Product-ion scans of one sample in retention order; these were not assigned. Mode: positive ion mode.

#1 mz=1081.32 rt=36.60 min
strong (>30%): 711.55 738.58 1044.82 1062.82 1063.74
medium (5-30%): 498.37 698.59 699.59 712.56 720.53 729.52 730.51 739.59 1045.81 1046.79 1063.10 1064.04 1064.73

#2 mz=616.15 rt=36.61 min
strong (>30%): 359.28
medium (5-30%): 303.25 313.28 335.29 337.29 360.31
weak (<5%): 277.32 336.30 338.31 340.13 361.37 505.33 558.51 559.39 570.88 604.38 612.44 613.06

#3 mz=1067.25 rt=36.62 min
strong (>30%): 1030.78 1048.80 1049.72
medium (5-30%): 684.58 697.51 698.54 711.49 715.47 724.53 725.55 729.58 738.59 739.58 901.77 1031.75 1032.76 1049.09 1050.76

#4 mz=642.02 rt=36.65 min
strong (>30%): 303.31 339.35 359.29 360.33 361.30
medium (5-30%): 297.63 305.23 337.39 362.30 450.63 472.38 473.26 474.31 567.38 604.29 624.38 631.32 639.58

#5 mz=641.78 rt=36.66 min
strong (>30%): 303.28 339.35 359.31 360.38 361.33
medium (5-30%): 244.38 302.31 304.27 305.30 337.30 362.33 485.01 541.38 585.66 591.26 611.97 617.79 639.40

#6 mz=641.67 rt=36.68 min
strong (>30%): 303.23 359.29 361.30
medium (5-30%): 301.29 302.01 305.30 337.31 339.33 339.57 340.30 359.52 360.30 362.26 474.26 554.38 569.27 611.51 639.54

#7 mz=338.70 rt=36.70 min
strong (>30%): 303.41 321.37
medium (5-30%): 149.42 163.40 303.67 304.41 321.67 322.34
weak (<5%): 135.63 177.43 205.44 226.46 233.37 240.41 247.44 254.38 268.49 282.41

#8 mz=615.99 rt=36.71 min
strong (>30%): 359.29
medium (5-30%): 303.35 313.34 335.32 337.38 338.36 360.30 361.27
weak (<5%): 245.28 277.32 314.45 336.52 503.38 539.50 544.76 571.53 579.51 597.61

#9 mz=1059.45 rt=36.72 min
strong (>30%): 391.34 463.34 594.41 707.50 814.60 815.64 945.69
medium (5-30%): 464.32 481.32 595.41 708.53 742.60 743.64 816.60 946.64 986.82 987.83 1030.78

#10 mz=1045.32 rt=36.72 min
strong (>30%): 391.37 463.31 594.40 693.50 707.51 800.60 814.64 945.73
medium (5-30%): 464.32 481.30 694.51 728.64 801.59 815.65 931.77 946.73 972.79 1026.77

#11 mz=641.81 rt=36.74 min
strong (>30%): 303.32 339.36 359.30 360.38 361.33
medium (5-30%): 283.37 301.26 304.24 337.32 338.40 340.19 362.34 473.24 517.38 582.37 603.41 614.76 639.71

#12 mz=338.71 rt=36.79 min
strong (>30%): 303.38 321.36
medium (5-30%): 191.49 254.39 304.39 322.37
weak (<5%): 135.55 149.51 163.47 177.48 205.46 219.34 221.44 226.38 233.39 268.40 282.43 303.78

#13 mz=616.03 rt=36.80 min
strong (>30%): 303.34 359.32
medium (5-30%): 313.30 335.29 337.30 360.29
weak (<5%): 278.25 314.26 336.25 338.31 361.44 467.26 537.26 544.38 582.88 597.51 613.38

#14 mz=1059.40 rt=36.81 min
strong (>30%): 391.32 463.37 594.36 707.53 814.63 945.74
medium (5-30%): 464.36 481.31 595.39 671.56 708.53 742.63 743.62 815.62 946.68 986.85 1030.82 1040.82

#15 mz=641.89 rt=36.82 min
strong (>30%): 303.33 359.29 361.31
medium (5-30%): 301.25 304.32 305.27 315.13 337.34 339.32 340.33 360.31 361.53 362.32
weak (<5%): 338.21 532.38 573.37 639.45 639.89

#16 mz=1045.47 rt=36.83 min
strong (>30%): 391.35 463.29 481.34 594.38 693.47 707.48 800.56 801.56 814.61 931.71 945.71
medium (5-30%): 464.29 595.36 694.49 728.63 815.58 972.82 973.75

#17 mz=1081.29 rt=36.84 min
strong (>30%): 711.48 738.57 1044.79 1062.84 1063.73
medium (5-30%): 498.31 698.59 699.60 712.49 729.47 730.45 739.60 822.55 915.72 1045.75 1046.82 1063.05 1064.74

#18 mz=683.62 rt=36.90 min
strong (>30%): 615.57 616.49
medium (5-30%): 615.84 617.55
weak (<5%): 616.80

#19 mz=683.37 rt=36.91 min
strong (>30%): 615.58 616.49
medium (5-30%): 615.86
weak (<5%): 616.78

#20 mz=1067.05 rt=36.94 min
strong (>30%): 1030.74 1048.81 1049.75
medium (5-30%): 684.55 697.45 698.52 711.49 712.55 715.50 724.61 729.51 738.60 739.59 901.74 1031.76 1032.75 1049.20 1050.78

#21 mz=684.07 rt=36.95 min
strong (>30%): 615.56 616.48
medium (5-30%): 615.85 617.50
weak (<5%): 616.71

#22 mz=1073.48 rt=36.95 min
strong (>30%): 391.28 463.30 464.27 594.40 707.53 708.50 756.57 757.62 828.61 829.62 959.73 1000.83 1056.74
medium (5-30%): 481.31 693.52 1044.90 1052.78 1054.85

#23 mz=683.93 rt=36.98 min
strong (>30%): 615.56 616.44
medium (5-30%): 615.87 616.70 617.49

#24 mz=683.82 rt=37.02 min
strong (>30%): 615.60 616.49
medium (5-30%): 615.96 617.51
weak (<5%): 616.78

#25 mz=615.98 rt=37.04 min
strong (>30%): 359.30
medium (5-30%): 303.33 304.24 313.41 335.31 337.35 360.23
weak (<5%): 303.67 314.53 338.34 361.19 509.89

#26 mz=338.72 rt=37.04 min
strong (>30%): 303.40 321.40
medium (5-30%): 149.44 268.48 304.38 322.37
weak (<5%): 135.55 163.44 177.48 191.45 205.41 212.36 219.29 240.37 247.40 254.40 282.42 304.67

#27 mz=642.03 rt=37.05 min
strong (>30%): 303.33 359.29 361.33
medium (5-30%): 337.26 338.48 339.28 340.28 360.31
weak (<5%): 303.63 304.45 305.31 337.65 339.63 361.63 473.15 608.65 611.51 640.43

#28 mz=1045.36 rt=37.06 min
strong (>30%): 391.35 463.33 594.40 693.48 707.49 800.63 814.60
medium (5-30%): 392.32 464.33 481.32 595.41 694.49 801.64 815.64 931.66 945.75 946.79 972.83

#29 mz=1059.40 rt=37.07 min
strong (>30%): 391.34 463.31 594.43 707.50 742.57 814.61 815.60 945.71
medium (5-30%): 464.39 481.31 595.42 671.55 708.53 832.66 915.77 986.82 987.80 1030.84

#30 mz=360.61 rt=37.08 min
strong (>30%): 291.01 303.25 341.26 343.39
medium (5-30%): 193.00 197.25 207.00 207.38 227.12 247.12 250.38 317.50 321.25 327.88 342.13
weak (<5%): 299.25

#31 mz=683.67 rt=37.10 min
strong (>30%): 615.57 616.47
medium (5-30%): 615.82
weak (<5%): 616.71 617.47

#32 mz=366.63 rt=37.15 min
strong (>30%): 331.41 349.39
medium (5-30%): 247.36 268.44 282.41 296.40 331.66 332.39 350.41
weak (<5%): 135.53 149.48 163.43 184.37 233.42 254.41 261.45 275.41 351.49

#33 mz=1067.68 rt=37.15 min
strong (>30%): 1030.77 1048.77 1049.74
medium (5-30%): 498.32 684.62 697.52 698.51 711.53 715.46 724.57 729.51 738.59 739.58 901.70 968.77 1031.75 1049.09 1050.70

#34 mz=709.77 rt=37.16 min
strong (>30%): 641.58 642.49
medium (5-30%): 641.82 643.52

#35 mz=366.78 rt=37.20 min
strong (>30%): 331.45 349.38
medium (5-30%): 268.39 310.42 332.43 350.36
weak (<5%): 135.50 149.51 163.48 191.40 219.35 226.37 235.36 240.45 247.47 254.40 282.45 296.41

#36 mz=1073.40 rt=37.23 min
strong (>30%): 391.32 463.28 481.24 594.41 707.50 828.61 959.69 1056.71
medium (5-30%): 464.31 693.45 708.49 756.62 829.59 842.58 927.67 929.83 1000.85 1052.83

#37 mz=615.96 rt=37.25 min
strong (>30%): 359.30
medium (5-30%): 303.28 313.30 335.26 337.31 360.25
weak (<5%): 304.44 362.35 449.26 613.51

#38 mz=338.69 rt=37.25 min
strong (>30%): 303.42 321.37
medium (5-30%): 149.45 254.41 304.40 322.35
weak (<5%): 135.54 163.48 191.42 205.44 212.37 219.36 226.36 233.40 247.35 268.37 282.40 323.39

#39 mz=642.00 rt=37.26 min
strong (>30%): 303.31 359.30 361.32
medium (5-30%): 274.38 304.24 305.26 337.44 339.34 360.30 362.29 473.18 617.38 640.43
weak (<5%): 247.25 338.23 340.30 475.19 625.50

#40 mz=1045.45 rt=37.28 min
strong (>30%): 391.30 463.30 594.40 693.49 707.53 800.60 814.61 931.73 945.74 972.80
medium (5-30%): 464.32 481.31 595.37 694.47 708.52 728.57 801.61 815.60

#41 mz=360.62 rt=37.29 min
strong (>30%): 257.26 259.00 263.01 303.26 332.26
medium (5-30%): 182.12 187.26 195.50 207.12 221.12 263.38 279.38 285.27 293.38 319.88 320.38 341.02 346.25

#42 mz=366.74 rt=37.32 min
strong (>30%): 331.42 349.41
medium (5-30%): 282.36 296.39 310.38 332.40 350.35
weak (<5%): 135.50 149.53 177.43 226.42 235.42 240.40 247.38 254.37 261.40 268.35 275.40

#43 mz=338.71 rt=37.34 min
strong (>30%): 303.39 321.40
medium (5-30%): 135.54 191.45 247.41 282.41 304.36 322.42
weak (<5%): 149.53 163.51 177.45 205.43 226.33 233.38 240.48 254.30 268.35 304.64

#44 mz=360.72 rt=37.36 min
strong (>30%): 261.15 263.30 289.26 301.26 319.12 332.13 341.40
medium (5-30%): 273.12 282.00 303.88 323.25 344.25

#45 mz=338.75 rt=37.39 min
strong (>30%): 303.39 321.38
medium (5-30%): 149.47 304.36 322.36
weak (<5%): 135.57 163.47 191.42 205.33 219.38 233.39 237.44 240.35 247.49 254.39 268.39 282.43 321.79

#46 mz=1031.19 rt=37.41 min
strong (>30%): 391.33 449.29 463.29 580.37 594.38 679.46 693.52 728.60 786.58 800.57 931.69
medium (5-30%): 377.32 481.33 801.56 917.65 932.69 958.83 1002.78

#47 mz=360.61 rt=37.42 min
strong (>30%): 215.13 239.38 240.63 248.26 261.05 263.36 306.50 313.29 323.25 341.30
medium (5-30%): 125.88 187.12 231.38 262.12 298.12 299.25 314.14 321.51

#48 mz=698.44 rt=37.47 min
strong (>30%): 360.36
medium (5-30%): 361.38 615.52 631.52
weak (<5%): 641.56

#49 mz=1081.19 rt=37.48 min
strong (>30%): 711.47 738.58 1044.80 1062.82 1063.79
medium (5-30%): 498.32 698.57 699.56 712.47 720.60 729.47 739.59 822.46 915.70 982.81 1045.78 1046.73 1064.74

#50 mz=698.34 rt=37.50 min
strong (>30%): 360.40
medium (5-30%): 361.38 615.53 631.53
weak (<5%): 641.63

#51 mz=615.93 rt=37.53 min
strong (>30%): 303.31 359.34
medium (5-30%): 313.36 335.33 337.27 360.31 558.26 571.51
weak (<5%): 279.19 304.22 305.38 314.40 338.23 339.21 361.46 485.01 600.38 613.38

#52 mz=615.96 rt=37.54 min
strong (>30%): 359.32
medium (5-30%): 303.29 304.31 313.36 335.29 337.37 359.51 360.34
weak (<5%): 257.35 336.32 338.30 339.26 361.39 525.76

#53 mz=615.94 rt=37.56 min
strong (>30%): 359.30
medium (5-30%): 303.30 313.27 335.40 337.32 338.27 360.31
weak (<5%): 245.38 258.51 304.34 314.35 336.33

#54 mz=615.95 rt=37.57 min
strong (>30%): 303.31 359.32
medium (5-30%): 304.29 313.29 335.34 337.33 360.26
weak (<5%): 338.43 361.54

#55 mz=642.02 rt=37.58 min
strong (>30%): 303.28 359.28 361.29
medium (5-30%): 305.31 337.26 339.35 340.31 360.27 362.16 473.21 583.13 640.51
weak (<5%): 304.26 331.51 339.68 362.46 363.17 475.34

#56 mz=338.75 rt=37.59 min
strong (>30%): 303.40 321.39
medium (5-30%): 191.42 240.37 304.39 322.37
weak (<5%): 135.57 149.50 163.43 177.37 184.41 205.42 226.43 233.41 247.44 254.42 268.33 282.36

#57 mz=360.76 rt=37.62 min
strong (>30%): 216.38 249.13 302.12 322.25 341.30
medium (5-30%): 250.38 263.38 327.38 332.25 343.25
weak (<5%): 259.12

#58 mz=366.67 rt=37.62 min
strong (>30%): 331.42 349.40
medium (5-30%): 282.35 296.37 310.39 332.39 350.39
weak (<5%): 149.47 177.37 191.42 226.43 233.33 240.45 254.41 261.42 268.41 275.44 331.78

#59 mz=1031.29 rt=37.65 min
strong (>30%): 391.37 449.30 463.32 594.39 679.48 693.46 728.60 786.52 800.56 801.53 931.70
medium (5-30%): 377.25 580.40 595.40 707.48 714.55 958.77 1012.75

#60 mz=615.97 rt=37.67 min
strong (>30%): 359.30 360.32
medium (5-30%): 303.29 313.37 335.26 337.28 338.27
weak (<5%): 279.25 304.36 336.18 361.46 555.51 581.62 613.32

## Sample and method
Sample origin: Actinobacteria
Instrument: amaZon ETD
Preparation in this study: 1 L cultures in IPS-2 medium extracted with EtOAc or BuOH; 100 ug analysed by LC-MS/MS on amaZon ETD ion trap.
Sample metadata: medium: IPS-2; extract: butanol; strain: CNX657; method: amaZon ETD ion trap
Data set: actinomycete CNQ796, CNQ027, CNP993, CNP994, CNT335, CNX449, CNX657 extracts
